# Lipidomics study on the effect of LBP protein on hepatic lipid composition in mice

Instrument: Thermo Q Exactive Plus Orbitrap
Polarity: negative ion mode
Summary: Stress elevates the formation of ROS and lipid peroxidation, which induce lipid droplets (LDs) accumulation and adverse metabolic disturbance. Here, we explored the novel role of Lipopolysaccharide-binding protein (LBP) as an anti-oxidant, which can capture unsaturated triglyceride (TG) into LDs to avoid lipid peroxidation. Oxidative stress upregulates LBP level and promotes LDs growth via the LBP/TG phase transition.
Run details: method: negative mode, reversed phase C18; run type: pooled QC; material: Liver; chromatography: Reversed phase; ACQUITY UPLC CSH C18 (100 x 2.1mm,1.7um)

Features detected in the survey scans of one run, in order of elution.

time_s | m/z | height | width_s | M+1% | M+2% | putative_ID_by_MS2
695 | 707.524 | 1.1e6 | 7 | 37 | - |
696 | 752.556 | 1.9e6 | 7 | 48 | 15 | C43H80NO7P [M-H]-
699 | 744.551 | 4.0e7 | 10 | 46 | 12 |
699 | 812.538 | 4.7e6 | 8 | 48 | 13 |
699 | 820.581 | 2.0e6 | 7 | 51 | 15 | PE 42:5, C47H84NO8P [M-H]-
699 | 880.525 | 1.4e6 | 8 | 53 | - |
699 | 316.737 | 1.2e6 | 12 | - | - |
700 | 1173.285 | 2.3e6 | 7 | 113 | - |
700 | 223.027 | 1.7e6 | 7 | - | - |
701 | 794.567 | 2.5e7 | 7 | 51 | 15 |
701 | 862.554 | 3.6e6 | 7 | 52 | 17 |
701 | 239.058 | 1.4e6 | 7 | - | - |
701 | 826.637 | 1.4e6 | 7 | 54 | 16 | C47H88NO10-
701 | 930.541 | 1.2e6 | 7 | 48 | 15 |
701 | 744.476 | 1.0e6 | 10 | 43 | 12 |
703 | 636.554 | 3.1e6 | 7 | 43 | 9 | C39H74NO5-
703 | 662.570 | 1.7e6 | 10 | 49 | 12 | C41H76NO5-
703 | 626.525 | 1.1e6 | 7 | - | - |
704 | 800.622 | 6.1e6 | 7 | 51 | 15 | C45H86NO10-
704 | 790.593 | 1.6e6 | 7 | 53 | 40 |
704 | 718.461 | 1.5e6 | 7 | 45 | 14 |
704 | 882.528 | 1.1e6 | 7 | 52 | 15 |
706 | 906.630 | 2.2e6 | 5 | 53 | 28 |
707 | 1482.897 | 4.6e6 | 7 | 84 | 39 |
708 | 911.644 | 1.6e6 | 7 | 51 | 14 |
708 | 852.653 | 1.5e6 | 7 | 60 | 16 |
710 | 843.656 | 7.6e6 | 7 | 56 | 16 | SM 41:2;O2, C46H91N2O6P [M+HCOO]-
710 | 884.634 | 2.3e6 | 7 | - | - | PC 40:3, C48H90NO8P [M+HCOO]-
710 | 688.585 | 1.4e6 | 6 | 47 | 12 |
710 | 875.682 | 1.4e6 | 7 | 56 | 17 |
712 | 885.630 | 2.6e6 | 10 | 46 | 14 |
712 | 846.618 | 1.7e6 | 8 | 51 | 16 | C45H88NO8P [M+HCOO]-
712 | 849.666 | 1.4e6 | 7 | 57 | 17 | C46H94N2O9P-
714 | 817.640 | 1.3e7 | 7 | 49 | 14 | C45H90N2O8P-
714 | 770.567 | 8.3e6 | 7 | 48 | 12 |
714 | 802.572 | 4.7e6 | 7 | 54 | 26 | C47H81NO7P-
714 | 838.554 | 1.2e6 | 8 | 48 | 15 |
715 | 778.572 | 9.9e6 | 7 | 52 | 15 | C45H81NO7P-
715 | 846.559 | 1.5e6 | 7 | 49 | 18 |
716 | 792.609 | 1.1e6 | 7 | 52 | 14 |
719 | 612.554 | 1.5e6 | 7 | 42 | 9 |
721 | 694.461 | 1.1e6 | 7 | 41 | 11 |
722 | 843.656 | 2.3e6 | 7 | 55 | 15 | SM 41:2;O2, C46H91N2O6P [M+HCOO]-
722 | 1187.745 | 1.9e6 | 10 | 69 | 26 |
725 | 780.587 | 2.0e6 | 7 | 52 | 14 |
725 | 804.588 | 1.7e6 | 7 | 50 | 16 | C47H83NO7P-
728 | 650.570 | 1.3e6 | 7 | 44 | 9 |
728 | 732.476 | 1.2e6 | 7 | 40 | 10 |
730 | 624.554 | 3.1e6 | 7 | 44 | 9 | C38H74NO5-
730 | 706.460 | 2.9e6 | 7 | 42 | 8 |
730 | 614.525 | 1.4e6 | 6 | 41 | 30 |
730 | 796.582 | 1.2e6 | 8 | 46 | 15 | C45H83NO8P-
735 | 778.572 | 6.6e6 | 6 | 51 | - | C45H82NO7P [M-H]-
735 | 728.556 | 2.4e6 | 8 | 45 | - | C41H79NO7P-
735 | 872.679 | 1.7e6 | 7 | 51 | 17 | C49H94NO11-
735 | 846.559 | 1.2e6 | 6 | 50 | - |
739 | 846.664 | 3.2e6 | 6 | 41 | - | C47H92NO11-
739 | 860.633 | 3.1e6 | 13 | 57 | 16 | PC 38:1, C46H90NO8P [M+HCOO]-
739 | 814.637 | 2.6e6 | 7 | 53 | 14 | C46H88NO10-
739 | 834.619 | 2.3e6 | 7 | 51 | 26 | PC 36:0, C44H88NO8P [M+HCOO]-
739 | 1016.721 | 1.2e6 | 7 | 60 | 25 | C55H102NO15-
740 | 925.658 | 7.9e6 | 7 | 55 | 18 | C49H95N2NaO10P-
740 | 993.645 | 1.7e6 | 7 | 54 | 18 |
742 | 857.670 | 1.1e8 | 7 | 53 | 16 | C48H94N2O8P-
742 | 1670.342 | 1.7e6 | 6 | 106 | 62 |
742 | 214.417 | 1.2e6 | 7 | 17 | - |
742 | 797.646 | 1.2e6 | 7 | 50 | 13 |
744 | 730.571 | 1.8e6 | 7 | 50 | 12 | C41H82NO7P [M-H]-
744 | 990.705 | 1.4e6 | 6 | 59 | 22 | C52H99NO13 [M+HCOO]-
744 | 1644.327 | 1.1e6 | 6 | 107 | 59 |
746 | 1247.302 | 3.5e6 | 6 | 113 | - |
746 | 223.026 | 2.7e6 | 6 | - | - |
746 | 780.587 | 2.5e6 | 6 | 47 | 11 | C45H84NO7P [M-H]-
746 | 313.076 | 2.0e6 | 6 | 16 | - |
746 | 239.058 | 1.7e6 | 6 | - | - |
747 | 831.655 | 1.4e8 | 8 | 52 | 15 |
747 | 899.642 | 6.9e6 | 10 | 52 | 15 |
747 | 1618.311 | 2.6e6 | 6 | 87 | 49 |
747 | 771.630 | 1.7e6 | 8 | 51 | 13 |
747 | 207.914 | 1.5e6 | 8 | 14 | - |
747 | 754.571 | 1.3e6 | 7 | 47 | - | C43H81NO7P-
747 | 683.523 | 1.1e6 | 7 | 34 | - |
747 | 639.517 | 1.0e6 | 6 | 31 | - |
749 | 821.627 | 1.6e6 | 8 | 41 | 31 |
750 | 967.630 | 1.1e6 | 11 | 49 | 16 |
751 | 265.146 | 2.5e6 | 10 | 10 | 5 |
751 | 293.174 | 1.4e6 | 15 | 21 | - | C17H25O4-
751 | 709.540 | 1.2e6 | 6 | 43 | - |
753 | 844.647 | 9.9e5 | 7 | 54 | - | C47H90NO11-
754 | 925.659 | 1.6e6 | 8 | 55 | - |
758 | 756.587 | 1.0e6 | 7 | 48 | - | C43H84NO7P [M-H]-
760 | 772.582 | 7.2e6 | 7 | 48 | 12 |
760 | 840.570 | 1.4e6 | 7 | 53 | 14 |
760 | 886.650 | 1.1e6 | 7 | 52 | 17 | PC 40:2, C48H92NO8P [M+HCOO]-
761 | 664.585 | 2.4e7 | 7 | 45 | 11 | C41H78NO5-
761 | 746.492 | 1.2e7 | 7 | 44 | 10 |
761 | 654.557 | 8.0e6 | 7 | 63 | 36 |
761 | 798.598 | 1.4e6 | 10 | 51 | 13 | C45H86NO8P [M-H]-
762 | 732.572 | 1.0e6 | 7 | 41 | 9 | C42H79NNaO7-
765 | 638.569 | 3.8e7 | 7 | 44 | 10 |
765 | 720.476 | 1.4e7 | 7 | 41 | 9 |
765 | 628.541 | 9.0e6 | 7 | 44 | 32 |
765 | 844.640 | 2.4e6 | 7 | 36 | - |
765 | 706.556 | 1.5e6 | 7 | 40 | 7 |
765 | 936.575 | 1.2e6 | 7 | 56 | 16 |
766 | 854.668 | 1.3e7 | 7 | 54 | 17 | C49H92NO10-
766 | 922.656 | 2.3e6 | 7 | 62 | 19 | C50H93NNaO12-
766 | 859.686 | 2.1e6 | 7 | 57 | 21 | SM 42:1;O2, C47H95N2O6P [M+HCOO]-
766 | 822.597 | 1.1e6 | 5 | 49 | - | PE 42:4, C47H86NO8P [M-H]-
768 | 680.572 | 6.9e6 | 7 | - | - |
769 | 690.600 | 3.6e7 | 7 | 47 | 12 | C43H80NO5-
769 | 772.507 | 1.1e7 | 7 | 49 | 12 |
769 | 846.677 | 3.9e6 | 7 | - | - |
769 | 707.591 | 3.1e6 | 7 | 48 | 10 |
769 | 758.588 | 1.4e6 | 7 | 47 | 14 |
770 | 828.653 | 3.3e7 | 7 | 53 | 16 |
770 | 896.640 | 5.7e6 | 7 | 52 | 16 |
770 | 818.624 | 4.6e6 | 7 | 47 | 39 |
770 | 910.559 | 2.7e6 | 7 | 54 | 14 |
770 | 964.627 | 1.2e6 | 7 | 50 | 17 |
772 | 681.575 | 3.5e6 | 11 | 66 | - |
772 | 833.671 | 3.0e6 | 8 | 50 | 15 | SM 40:0;O2, C45H93N2O6P [M+HCOO]-
773 | 664.585 | 2.9e7 | 7 | 48 | 11 | C41H78NO5-
773 | 746.491 | 1.2e7 | 5 | 47 | 11 |
773 | 654.556 | 7.2e6 | 5 | - | - |
773 | 656.554 | 2.3e6 | 5 | 42 | 12 |
773 | 732.572 | 1.3e6 | 5 | 43 | 10 |
773 | 642.547 | 1.1e6 | 5 | 48 | - |
773 | 316.737 | 1.0e6 | 25 | - | - |
774 | 871.687 | 1.2e6 | 8 | 58 | 18 |
779 | 877.697 | 1.9e6 | 7 | 54 | 15 |
780 | 845.671 | 4.5e7 | 7 | 52 | 16 | C46H93N2O6P [M+HCOO]-
780 | 913.658 | 6.8e6 | 8 | 54 | 15 |
780 | 981.646 | 2.0e6 | 10 | 58 | 16 |
780 | 835.643 | 9.7e5 | 8 | 57 | 42 |
786 | 1322.322 | 1.2e6 | 5 | 109 | 87 |
788 | 640.586 | 1.6e6 | 7 | 44 | 11 |
788 | 722.492 | 1.1e6 | 7 | 44 | 8 |
791 | 710.627 | 4.1e6 | 7 | 47 | 13 | C43H84NO6-
791 | 792.534 | 3.0e6 | 6 | 49 | 12 |
791 | 700.598 | 1.5e6 | 7 | 54 | 39 |
794 | 678.601 | 1.4e7 | 6 | 46 | 12 | C42H80NO5-
794 | 760.507 | 9.3e6 | 6 | 45 | 11 |
794 | 668.572 | 5.3e6 | 6 | 47 | 35 |
794 | 695.591 | 2.0e6 | 6 | 48 | 16 |
795 | 684.611 | 4.7e6 | 7 | 42 | 12 | C41H82NO6-
795 | 766.517 | 2.9e6 | 7 | 42 | 12 |
795 | 674.583 | 1.7e6 | 7 | 43 | 34 |
795 | 316.737 | 1.1e6 | 25 | - | - |
798 | 652.585 | 1.8e7 | 7 | 47 | 10 |
798 | 734.492 | 8.9e6 | 7 | 43 | 10 |
798 | 642.557 | 6.3e6 | 7 | 43 | 36 |
802 | 842.668 | 9.5e6 | 5 | 54 | 17 |
802 | 832.640 | 2.1e6 | 5 | 50 | 40 |
802 | 874.694 | 1.7e6 | 5 | 59 | 14 |
802 | 910.656 | 1.7e6 | 5 | 58 | 19 |
802 | 924.575 | 1.2e6 | 5 | 57 | 18 |
805 | 678.601 | 7.5e6 | 7 | 48 | 12 | C42H80NO5-
805 | 760.507 | 5.2e6 | 5 | 47 | 12 |
805 | 668.572 | 2.4e6 | 5 | - | - |
805 | 695.591 | 9.7e5 | 5 | 45 | - |
806 | 1018.737 | 1.5e6 | 5 | 60 | 23 | C55H104NO15-
808 | 726.556 | 2.2e6 | 7 | 53 | 13 |
810 | 859.686 | 8.2e7 | 7 | 54 | 16 |
810 | 927.674 | 9.0e6 | 10 | 53 | 18 |
810 | 849.658 | 1.4e6 | 10 | 47 | 43 |
810 | 1674.374 | 1.3e6 | 7 | 93 | 54 |
814 | 995.661 | 2.2e6 | 11 | 57 | 19 |
819 | 748.507 | 2.9e6 | 6 | 48 | - |
819 | 656.573 | 1.4e6 | 6 | 45 | 35 |
823 | 1396.340 | 1.0e6 | 6 | 101 | 83 |
823 | 223.027 | 9.8e5 | 6 | - | - |
824 | 692.616 | 1.5e8 | 7 | 48 | 12 |
824 | 682.588 | 2.5e7 | 7 | 46 | 35 |
824 | 774.523 | 2.3e7 | 8 | 47 | 12 |
824 | 709.606 | 7.5e6 | 7 | 45 | 12 |
824 | 760.603 | 2.4e6 | 7 | 44 | 13 |
824 | 646.611 | 1.6e6 | 7 | 42 | 9 |
827 | 698.626 | 2.0e6 | 7 | 48 | 12 | C42H84NO6-
830 | 666.600 | 1.9e8 | 5 | 46 | 11 |
830 | 656.572 | 2.7e7 | 7 | 48 | 35 |
830 | 748.507 | 2.5e7 | 8 | 45 | 11 |
830 | 734.588 | 2.6e6 | 7 | 46 | - |
830 | 620.595 | 2.2e6 | 5 | 47 | 11 |
831 | 873.704 | 2.5e6 | 7 | 53 | 18 |
832 | 856.684 | 1.5e7 | 7 | 56 | 18 | C49H94NO10-
832 | 924.671 | 2.8e6 | 7 | 52 | 16 | C50H95NNaO12-
834 | 846.655 | 2.5e6 | 7 | 56 | 45 |
834 | 861.702 | 1.4e6 | 7 | 50 | 17 | SM 42:0;O2, C47H97N2O6P [M+HCOO]-
834 | 938.591 | 1.3e6 | 5 | 48 | - |
836 | 692.616 | 1.4e7 | 7 | 51 | 12 |
836 | 774.523 | 7.6e6 | 7 | 46 | 11 |
836 | 682.588 | 5.3e6 | 7 | - | - |
836 | 709.607 | 2.0e6 | 7 | 47 | 11 |
838 | 670.578 | 2.9e6 | 7 | 45 | 12 |
838 | 752.484 | 1.0e6 | 7 | 46 | 14 |
842 | 873.703 | 2.5e6 | 8 | 55 | 17 |
842 | 316.737 | 1.2e6 | 19 | - | - |
844 | 316.946 | 1.1e6 | 99 | - | - |
847 | 694.632 | 6.3e6 | 6 | 48 | 11 | C43H84NO5-
847 | 776.538 | 4.8e6 | 6 | 48 | 11 |
847 | 684.604 | 1.8e6 | 6 | 57 | 39 |
850 | 680.616 | 9.9e6 | 6 | 47 | 12 | C42H82NO5-
850 | 762.522 | 5.3e6 | 7 | 47 | 11 |
850 | 670.588 | 3.2e6 | 6 | 41 | 35 |
851 | 668.616 | 9.5e6 | 7 | 46 | 11 | C41H82NO5-
851 | 750.522 | 5.0e6 | 7 | 43 | 11 |
851 | 658.588 | 2.5e6 | 7 | 44 | 35 |
854 | 706.632 | 2.1e6 | 7 | 50 | 13 | C44H84NO5-
854 | 788.539 | 1.2e6 | 7 | 55 | 14 |
857 | 712.642 | 4.0e6 | 7 | 49 | 13 | C43H86NO6-
857 | 794.549 | 1.8e6 | 7 | 45 | 10 |
857 | 702.614 | 1.5e6 | 7 | 48 | 35 |
860 | 680.616 | 7.0e7 | 7 | 48 | 12 | C42H82NO5-
860 | 670.588 | 1.7e7 | 7 | 44 | 35 |
860 | 697.606 | 5.5e6 | 7 | 44 | 11 |
861 | 762.522 | 2.4e7 | 7 | 47 | 11 |
861 | 748.603 | 1.6e6 | 7 | 49 | 12 | C43H83NNaO7-
880 | 682.632 | 2.1e6 | 7 | 52 | - | C42H84NO5-
880 | 764.539 | 1.6e6 | 7 | 45 | - |
889 | 694.631 | 1.2e8 | 7 | 48 | 12 | C43H84NO5-
889 | 776.538 | 2.5e7 | 8 | 47 | 11 |
889 | 684.603 | 2.3e7 | 7 | 46 | 38 |
889 | 711.622 | 6.9e6 | 8 | 46 | 10 |
889 | 762.619 | 2.0e6 | 8 | 52 | 14 | C44H85NNaO7-
889 | 648.626 | 1.3e6 | 7 | 47 | - |
895 | 276.797 | 1.2e6 | 8 | - | - |
901 | 1445.941 | 1.1e6 | 14 | 87 | 44 |
904 | 708.647 | 4.2e6 | 6 | 48 | 13 | C44H86NO5-
904 | 790.554 | 3.3e6 | 6 | 46 | 12 |
904 | 698.619 | 1.4e6 | 6 | 53 | 39 |
905 | 696.647 | 4.8e6 | 6 | 48 | 13 | C43H86NO5-
905 | 778.554 | 3.9e6 | 6 | 46 | 11 |
905 | 686.619 | 1.4e6 | 6 | 49 | 34 |
906 | 1495.956 | 2.5e6 | 7 | 91 | 44 |
909 | 892.735 | 1.5e6 | 6 | 62 | 20 |
912 | 708.647 | 3.6e6 | 5 | 53 | 14 | C44H86NO5-
912 | 790.554 | 2.7e6 | 5 | 49 | 13 |
912 | 698.619 | 1.5e6 | 5 | 47 | 35 |
916 | 1395.926 | 1.1e6 | 8 | 87 | 39 |
917 | 1471.951 | 2.5e6 | 14 | 91 | 47 |
919 | 1421.941 | 1.1e7 | 7 | 90 | 41 |
919 | 1443.923 | 1.9e6 | 5 | 88 | - |
919 | 265.146 | 1.6e6 | 115 | 13 | - |
924 | 1447.955 | 4.8e7 | 8 | 91 | 44 |
924 | 723.475 | 1.1e6 | 8 | 84 | - |
925 | 1469.937 | 2.6e6 | 12 | 84 | - |
925 | 223.026 | 1.3e6 | 5 | - | - |
929 | 1473.971 | 9.2e6 | 8 | 91 | 43 |
931 | 1497.967 | 1.4e6 | 8 | 74 | - |
931 | 1495.953 | 1.1e6 | 10 | 83 | - |
939 | 223.026 | 1.2e6 | 7 | - | - |
942 | 1423.957 | 5.3e6 | 10 | 90 | 43 |
945 | 1471.953 | 2.3e6 | 12 | 85 | - |
946 | 1449.971 | 2.8e7 | 8 | 90 | 43 |
949 | 1475.986 | 5.9e6 | 10 | 88 | 42 |
957 | 820.736 | 2.8e6 | 6 | 56 | 17 |
957 | 846.751 | 1.3e6 | 6 | 60 | 20 |
962 | 1451.986 | 1.2e7 | 8 | 90 | 42 |
962 | 1425.972 | 3.2e6 | 10 | 87 | 42 |
962 | 223.026 | 2.0e6 | 5 | - | - |
962 | 1473.968 | 1.5e6 | 10 | 88 | - |
962 | 231.930 | 1.4e6 | 71 | - | - |
965 | 1478.002 | 2.8e6 | 7 | 92 | 46 |
965 | 725.490 | 1.5e6 | 11 | 85 | - |
971 | 948.798 | 1.1e6 | 5 | 68 | 24 |
972 | 223.026 | 1.8e6 | 5 | - | - |
972 | 763.605 | 1.2e6 | 5 | 50 | 16 |
975 | 849.693 | 1.1e6 | 5 | 62 | 18 | C55H93O6-
979 | 1427.987 | 1.8e6 | 7 | 85 | 44 |
979 | 1401.972 | 1.1e6 | 7 | 89 | 38 |
988 | 223.026 | 1.2e6 | 5 | - | - |
991 | 1002.845 | 1.8e6 | 5 | 75 | 26 |
992 | 976.829 | 3.8e6 | 4 | 71 | 26 |
1001 | 928.829 | 1.7e6 | 7 | 66 | 21 |
1002 | 902.814 | 2.7e6 | 7 | 63 | 23 |
1002 | 876.798 | 2.1e6 | 4 | 63 | 20 |
1012 | 1004.861 | 1.6e6 | 6 | 72 | 28 |
1017 | 930.844 | 9.7e6 | 7 | 65 | 23 |
1017 | 956.860 | 3.6e6 | 5 | 67 | 24 |
1019 | 904.829 | 1.4e7 | 5 | 62 | 21 |
1028 | 918.845 | 2.7e6 | 5 | 63 | 21 |
1028 | 944.861 | 1.1e6 | 5 | 72 | 24 |
1035 | 932.860 | 9.0e6 | 5 | 67 | 22 |
1035 | 958.876 | 3.2e6 | 7 | 66 | 23 |
1049 | 960.892 | 1.3e6 | 5 | 69 | 25 |
1065 | 444.640 | 4.1e6 | 33 | - | - |
1065 | 446.637 | 2.3e6 | 34 | - | - |
1065 | 352.705 | 1.8e6 | 48 | - | - |
1065 | 354.702 | 1.6e6 | 46 | 8 | 61 |
1065 | 448.636 | 1.6e6 | 33 | - | - |
1091 | 380.712 | 2.9e6 | 57 | - | - |
1130 | 249.976 | 1.6e6 | 221 | - | - |
1133 | 265.146 | 2.3e6 | 166 | - | - |
1148 | 379.680 | 1.3e6 | 11 | 2 | 63 |
1148 | 471.615 | 1.3e6 | 36 | - | - |
1206 | 444.641 | 2.4e6 | 18 | - | - |
1206 | 446.637 | 1.5e6 | 11 | 14 | 60 |
1206 | 276.797 | 1.4e6 | 167 | - | - |
1217 | 231.930 | 1.1e6 | 192 | - | - |
1236 | 452.920 | 4.6e6 | 22 | 9 | - |
1236 | 316.946 | 4.2e6 | 25 | 6 | 2 |
1236 | 520.907 | 4.2e6 | 22 | - | - |
1236 | 588.895 | 4.0e6 | 19 | 11 | 4 |
1236 | 384.933 | 3.7e6 | 25 | 7 | 3 |
1236 | 656.882 | 2.5e6 | 19 | 11 | 5 |
1236 | 724.869 | 1.9e6 | 19 | 13 | - |
1238 | 248.959 | 3.1e6 | 26 | 5 | - |
1238 | 792.856 | 1.3e6 | 16 | 16 | 6 |
1250 | 394.888 | 2.2e6 | 29 | 8 | 6 |
1250 | 336.857 | 1.6e6 | 5 | - | - |
1256 | 316.737 | 3.3e6 | 19 | - | - |
1256 | 318.735 | 1.5e6 | 18 | - | - |
1365 | 206.971 | 1.9e6 | 5 | 4 | - |
1365 | 249.976 | 1.6e6 | 5 | - | - |
1365 | 235.924 | 1.5e6 | 5 | - | - |
